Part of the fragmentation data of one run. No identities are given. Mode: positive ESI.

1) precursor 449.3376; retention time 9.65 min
strong (>30%): 59.0627
medium (5-30%): 449.3356
weak (<5%): 102.1346

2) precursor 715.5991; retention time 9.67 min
strong (>30%): 397.3829 715.5992
medium (5-30%): 319.2266
weak (<5%): 147.1186 151.1096 161.1336 175.1473 283.2105 301.2155 347.2596 713.2859

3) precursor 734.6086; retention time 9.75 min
strong (>30%): 369.3492 671.5721
medium (5-30%): 303.2337 367.3347 397.3837 398.3825 399.3900 717.6113
weak (<5%): 135.1167 149.1332 161.1321 184.0725 233.2255 243.2101 257.2237 273.2605 287.2729 301.2160 319.2290 321.2348 685.5609 699.5955

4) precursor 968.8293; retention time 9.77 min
strong (>30%): 631.5620 933.7867
medium (5-30%): 605.5448 621.4849 623.4977 633.5764 649.5174 651.5335 951.7814
weak (<5%): 267.2103 285.2183 369.3427 606.5527 607.5755 622.4829 629.5530 647.5040 648.5051 669.5283 669.5505 951.7310 951.8246

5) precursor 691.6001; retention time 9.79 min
strong (>30%): 295.2268 397.3821 691.6003
medium (5-30%): 161.1335 277.2161 369.3506
weak (<5%): 135.1205 147.1201 189.1633 217.1993 243.2111 257.2234 271.2313 322.2448 323.2613 370.3531 371.3615 413.2731 674.5139

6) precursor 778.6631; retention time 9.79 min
strong (>30%): 88.1135 743.6222 761.6279
medium (5-30%): 221.0484 237.0435 369.3528 473.3259 479.3050 479.4098 481.4242 491.3356 505.4213 507.4380 519.4398 521.4515 533.4574 535.4612 563.5054 577.5174 617.1769 725.6094 731.5763

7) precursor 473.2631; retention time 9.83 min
strong (>30%): 473.2623
medium (5-30%): 59.0630 413.2629
weak (<5%): 88.1157

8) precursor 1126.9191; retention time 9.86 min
strong (>30%): 1126.9188
medium (5-30%): 166.0990 577.5186 589.4808 615.4962 747.6094 871.7313
weak (<5%): 277.2162 313.2724 491.3717 493.3886 505.3916 531.4031 605.4767 631.4927 811.6505 817.6485 834.6790 853.7296 887.7275 979.7447 1035.8220

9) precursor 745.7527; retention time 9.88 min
strong (>30%): 88.1123 709.5526 745.7545
medium (5-30%): 341.2094 369.3446 370.3595
weak (<5%): 59.0619 219.1728 355.2999 377.2698 397.3803 489.3838 545.4453 710.5275 727.5425 727.7366

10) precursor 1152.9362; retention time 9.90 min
strong (>30%): 1152.9330
medium (5-30%): 603.5325 615.4979 631.4960 773.6237 897.7549
weak (<5%): 166.0985 339.2862 491.3729 493.3872 531.4047 561.4103 573.4111 577.5212 613.4809 779.5787 837.6513 879.7466 947.7181 1005.7577 1061.8236 1117.8434

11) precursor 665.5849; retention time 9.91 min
strong (>30%): 369.3510 665.5916
medium (5-30%): 279.2309 297.2408 370.3550 371.3536 383.3308 385.3460 648.5330 648.6823
weak (<5%): 147.1198 161.1295 175.1465 203.1775 215.1756 217.1864 243.2066 277.2187 295.2211 367.3280 553.3421

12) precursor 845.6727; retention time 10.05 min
strong (>30%): 546.4583 547.4694 548.4749 549.4854 550.4895 572.4736 573.4865 574.4877 576.5046 600.5040 828.7160
medium (5-30%): 261.2205 313.2728 545.4549 552.5111 571.4709 575.5011 577.5165 578.5230 599.5033 602.5227 810.7010

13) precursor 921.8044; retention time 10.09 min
strong (>30%): 575.5029 576.5063 648.5054 904.7463
medium (5-30%): 311.2380 600.5044 601.5178 602.5218 622.4891 623.5024 624.5065 647.5018
weak (<5%): 293.2270 312.2395 313.2736 337.2739 574.4882 599.5013 621.4844 650.5217 886.7365 918.8053

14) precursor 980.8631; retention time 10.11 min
strong (>30%): 980.8531
medium (5-30%): 102.1285 963.7289
weak (<5%): 60.0826 291.2294 347.2596 369.3480 599.5032 655.4853 699.5730 903.7590 945.7151 945.7924 945.8285 977.5613 977.7136

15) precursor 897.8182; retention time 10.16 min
strong (>30%): 575.5013 576.5051 598.4894 599.5015 600.5047 602.5198 624.5052 880.7438
medium (5-30%): 313.2719 549.4854 550.4890 574.4888 597.4854 601.5167 604.5357 623.5010 625.5177 626.5197 862.7299 894.8856
weak (<5%): 287.2364 337.2734

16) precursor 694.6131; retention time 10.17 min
strong (>30%): 579.5338 694.6122
medium (5-30%): 457.3651 677.5832
weak (<5%): 153.0914 417.3369 471.3872 485.3941

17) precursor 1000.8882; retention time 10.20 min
strong (>30%): 965.8489 1000.8822
medium (5-30%): 369.3514 597.4850 599.5009 685.6068 687.6271
weak (<5%): 261.2207 601.5226 683.5950 701.6094 703.6172 923.7729 947.8373 951.8062 983.8206 983.8691

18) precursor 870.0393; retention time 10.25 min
strong (>30%): 551.5066 597.4846
medium (5-30%): 285.2235 313.2804 370.3562 535.4590 537.4900 549.4839 551.5440 571.4699 575.5044 579.5212 589.4847 613.4969 782.5640 782.5985 851.7215 852.6753 853.7252 853.7719
weak (<5%): 159.1177 804.5377

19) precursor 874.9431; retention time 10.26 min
strong (>30%): 575.5003 576.5057 577.5089 600.5067 601.5098 857.7488
medium (5-30%): 263.2368 573.4878 574.4911 578.5209 579.5258 599.5032 602.5219 603.5256 839.7384 871.9594
weak (<5%): 264.2409 313.2746 314.2781 338.2776

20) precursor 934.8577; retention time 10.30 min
strong (>30%): 630.6161
medium (5-30%): 264.2680 589.5178 612.6030 916.8404 934.8525
weak (<5%): 599.4976 601.5154

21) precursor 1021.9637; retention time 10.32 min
strong (>30%): 1021.9583
medium (5-30%): 88.1132 630.6189
weak (<5%): 116.1454 264.2681 369.3502 370.3473 577.5141 603.5355 617.4894 692.6594 877.7306 916.8512 919.6909 931.7563 934.8740 961.7173 962.7911 1003.6913 1004.6826 1004.8221

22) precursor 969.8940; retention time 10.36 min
strong (>30%): 88.1133
medium (5-30%): 89.1169 966.7594

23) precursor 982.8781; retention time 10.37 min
strong (>30%): 982.8748
medium (5-30%): 102.1288
weak (<5%): 88.1133 369.3513 663.5739 848.7700 905.7264 947.8436 965.7338 965.8272

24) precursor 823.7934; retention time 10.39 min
strong (>30%): 524.4746 549.4866 550.4904 552.5063 578.5210
medium (5-30%): 523.4711 551.5023 577.5176
weak (<5%): 806.7302

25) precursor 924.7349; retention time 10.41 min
strong (>30%): 575.5034 577.5182 603.5341 625.5179 627.5340 651.5336 907.7736
medium (5-30%): 287.2370 313.2587 339.2895 601.5188 889.7612 921.8273
weak (<5%): 201.1638 203.1791 265.2513 269.2266 295.2412 315.2677 337.2740 369.2787 623.4995

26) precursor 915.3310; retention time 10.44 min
strong (>30%): 610.8710 611.8777 612.8837 915.3290
medium (5-30%): 609.8640 613.8893
weak (<5%): 614.8932 912.3984

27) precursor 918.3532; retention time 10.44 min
strong (>30%): 612.8843 613.8892 614.8977 918.3470
medium (5-30%): 611.9111 615.5150 615.8951
weak (<5%): 915.4011

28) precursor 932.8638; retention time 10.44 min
strong (>30%): 102.1286 932.8576
weak (<5%): 74.0990 88.1128 369.3592 897.6987 929.7255 929.7579

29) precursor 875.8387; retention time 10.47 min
strong (>30%): 575.5016 576.5046 577.5165 578.5197 601.5171 602.5208 858.7603
medium (5-30%): 263.2373 574.4916 603.5356 604.5361 840.7512 872.9766
weak (<5%): 239.2370 245.2270 264.2407 265.2527 313.2740 314.2780 339.2892 573.4867 580.5336

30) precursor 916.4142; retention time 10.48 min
strong (>30%): 611.8779 612.8845 613.8907
medium (5-30%): 610.8736 614.8944
weak (<5%): 913.3949

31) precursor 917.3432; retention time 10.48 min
strong (>30%): 612.8835 613.8901 917.3424
medium (5-30%): 611.8788 614.8951
weak (<5%): 610.9001 914.3980

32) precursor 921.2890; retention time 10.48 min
strong (>30%): 614.8945 615.8978 616.9013
medium (5-30%): 613.8906
weak (<5%): 612.8841 617.9050

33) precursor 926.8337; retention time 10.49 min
strong (>30%): 599.5034 601.5182 627.5347 629.5499 909.7892
medium (5-30%): 578.5212 579.5266 603.5341 604.5375 605.5412 631.5668
weak (<5%): 263.2372 577.5173 607.5535 625.5142 626.5237 653.5459 891.7776 923.8371

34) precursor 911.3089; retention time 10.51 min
strong (>30%): 911.3084
medium (5-30%): 606.8481 607.8511 608.8579 609.8645 610.8713 611.8820
weak (<5%): 575.4999 577.5169 599.5001 601.5163 603.5330 605.5386 605.8469 612.8840 613.8884 627.5294 627.5526 883.7623

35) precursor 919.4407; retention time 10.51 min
strong (>30%): 613.8904 614.8931
medium (5-30%): 612.8848 615.8987
weak (<5%): 916.4035

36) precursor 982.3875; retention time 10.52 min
strong (>30%): 982.3885
medium (5-30%): 88.1136 369.3524 923.3224
weak (<5%): 89.1113 100.1138 341.0164 355.0602 505.1021 599.5295 601.5130 603.5292 965.7020 965.7335 965.7551

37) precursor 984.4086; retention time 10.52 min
strong (>30%): 984.4020
medium (5-30%): 88.1136 102.1287
weak (<5%): 100.1167 184.0731 369.3510 601.5204 967.7366 967.7695 967.8209 967.8467

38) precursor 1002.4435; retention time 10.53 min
strong (>30%): 1002.4443
medium (5-30%): 102.1293
weak (<5%): 88.1124 103.1324 369.3575 370.3560 616.5051 617.5060 655.5613 703.5668 703.6324 729.6346 920.2664 920.3005 984.8482 984.8703 985.8357 985.8847 999.2018

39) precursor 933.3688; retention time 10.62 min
strong (>30%): 628.9105 933.3727
medium (5-30%): 612.8839 613.8928 629.9200
weak (<5%): 74.0971 88.1143 100.1117 578.5150 578.5472 596.8637 613.8666 627.8856 630.9254 644.9543 676.6484 749.6839 908.7621 908.7875 916.8309 931.8598

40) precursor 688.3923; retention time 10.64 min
strong (>30%): 369.3463
weak (<5%): 215.1768 259.2426

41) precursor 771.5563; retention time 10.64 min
strong (>30%): 343.1926 771.5580
medium (5-30%): 369.3514
weak (<5%): 243.2107 257.2376 370.3737 403.2161 403.2288 769.0728

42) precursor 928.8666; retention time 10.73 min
strong (>30%): 601.5165 629.5486 631.5642 911.8030
medium (5-30%): 577.5167 599.5021 603.5323 605.5472 627.5299 633.5790 655.5633 893.7925
weak (<5%): 339.2870 573.4874 575.4998 579.5310

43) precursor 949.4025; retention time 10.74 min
strong (>30%): 949.4000
medium (5-30%): 612.8839 613.8852 644.9378 645.9459
weak (<5%): 102.1274 599.5147 601.5255 603.5376 605.5276 611.8823 613.9091 629.5407 631.5568 643.9389 647.9290 830.7071

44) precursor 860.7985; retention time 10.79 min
strong (>30%): 561.5231 563.5369 860.7946
medium (5-30%): 575.5002 587.5391 601.5173 843.7790
weak (<5%): 559.5070 589.5448 603.5336

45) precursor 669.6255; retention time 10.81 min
strong (>30%): 370.3546 371.3582 372.3622 669.6270
medium (5-30%): 369.3513
weak (<5%): 135.1164 161.1326 162.1357

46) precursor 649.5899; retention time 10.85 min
strong (>30%): 649.5993
medium (5-30%): 88.1160 347.2990 369.3509 373.3051 562.3849 562.4128
weak (<5%): 102.1290 149.1300 175.1496 361.3112 552.4983

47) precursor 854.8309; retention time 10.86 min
strong (>30%): 552.5066 553.5085 580.5363 581.5399
medium (5-30%): 551.5018 579.5338

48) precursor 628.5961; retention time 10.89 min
strong (>30%): 369.3524
medium (5-30%): 371.1011 439.3763
weak (<5%): 147.1213 161.1312 175.1503 243.2117 257.2202 287.2765 341.0246 611.3524 628.5890

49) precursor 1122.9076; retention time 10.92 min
strong (>30%): 1122.9005
medium (5-30%): 369.3513 370.2502 397.3076 426.3126
weak (<5%): 245.1501 257.1170 313.1746 369.2444 425.3011 443.3113 579.5403 626.5128 663.5699 866.8165 867.8057 1087.9779 1105.8362 1105.8741 1105.9363 1119.2491 1119.3235

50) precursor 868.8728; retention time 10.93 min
strong (>30%): 579.5341 580.5366 581.5391
weak (<5%): 253.2525 254.2571 866.0268

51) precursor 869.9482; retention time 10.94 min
strong (>30%): 580.5378 581.5414 582.5439
medium (5-30%): 579.5347

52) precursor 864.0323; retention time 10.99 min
strong (>30%): 562.5280 563.5403 564.5432 565.5525 566.5576 590.5589 846.8029
medium (5-30%): 561.5246 576.5112 578.5237 589.5534 603.5348 604.5376
weak (<5%): 369.3541 536.5071 575.5008 577.4997 577.5269 591.5490 592.5702 606.5538

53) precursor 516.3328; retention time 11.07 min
strong (>30%): 102.1288 516.3320
medium (5-30%): 143.0120
weak (<5%): 88.1132 514.6609

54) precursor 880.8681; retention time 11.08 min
strong (>30%): 579.5331 607.5640
medium (5-30%): 551.4998 593.5484

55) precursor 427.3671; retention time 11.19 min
strong (>30%): 165.0911 369.3470
medium (5-30%): 179.1033 185.1173

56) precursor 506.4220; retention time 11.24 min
strong (>30%): 116.1437 506.4219
medium (5-30%): 88.1119
weak (<5%): 207.0889

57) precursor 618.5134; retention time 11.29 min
strong (>30%): 618.5141
medium (5-30%): 88.1139 102.1286 228.2647
weak (<5%): 71.0868 177.1290 228.2781 369.3541 413.2631 455.3308 469.3524 557.3735 583.3152 616.5065

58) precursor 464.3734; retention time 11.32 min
strong (>30%): 74.0983 464.3697
medium (5-30%): 88.1130 149.0228 291.1937 429.0915 431.0933 447.3517

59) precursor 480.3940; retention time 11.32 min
strong (>30%): 88.1129 89.1165 480.4004
medium (5-30%): 445.3679
weak (<5%): 90.1168 102.1282 281.0515 375.9721

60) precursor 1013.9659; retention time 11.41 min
strong (>30%): 601.5185 602.5211 713.6466 714.6442 715.6555 716.6567 996.9040
medium (5-30%): 600.5080 629.5477 630.5610 686.6213 1010.6647
weak (<5%): 685.6085

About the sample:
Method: reversed phase LC-QTOF
Run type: pooled QC
Title: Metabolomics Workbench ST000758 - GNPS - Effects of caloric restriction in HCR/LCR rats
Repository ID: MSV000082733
